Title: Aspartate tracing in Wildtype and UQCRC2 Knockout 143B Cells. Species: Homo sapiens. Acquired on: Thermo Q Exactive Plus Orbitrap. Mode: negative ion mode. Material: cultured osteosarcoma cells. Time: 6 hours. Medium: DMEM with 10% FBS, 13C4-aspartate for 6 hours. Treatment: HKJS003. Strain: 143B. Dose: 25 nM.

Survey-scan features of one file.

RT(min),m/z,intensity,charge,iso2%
4.86,204.063,8.6e4,-,-
4.86,165.068,3.3e4,-,-
4.86,208.013,2.6e4,-,-
4.86,191.019,2.4e4,-,-
4.87,351.132,1.9e5,1,4
4.87,391.125,2.6e4,-,-
4.87,284.030,2.5e4,-,-
4.89,98.023,2.0e5,-,-
4.89,375.159,1.4e5,1,-
4.89,249.049,1.1e5,-,-
4.89,338.036,7.7e4,-,-
4.89,353.115,7.6e4,-,-
4.89,166.075,4.2e4,-,-
4.89,186.157,3.1e4,-,-
4.89,126.091,2.8e4,-,-
4.89,550.149,2.4e4,1,-
4.89,238.001,3.3e4,-,-
4.89,393.107,2.4e4,-,-
4.91,216.087,2.2e5,-,-
4.91,139.006,7.0e4,-,-
4.91,128.070,2.7e4,-,-
4.91,99.924,2.7e4,-,-
4.93,84.950,1.0e5,-,-
4.93,172.060,5.0e4,-,-
4.93,163.039,3.0e4,-,-
4.93,172.097,2.7e4,-,-
4.93,97.064,2.6e4,-,-
4.96,125.899,5.4e4,-,-
4.96,114.935,5.1e4,-,-
4.96,288.120,5.1e4,-,-
4.96,108.020,3.5e4,-,-
4.96,356.159,2.5e4,-,-
4.98,157.115,7.7e4,-,-
4.98,144.065,5.5e4,-,-
4.98,165.054,3.0e4,-,-
4.98,186.084,2.9e4,-,-
4.98,113.096,2.6e4,-,-
4.98,193.086,2.4e4,-,-
5.03,343.072,5.5e4,-,-
5.03,215.128,4.4e4,-,-
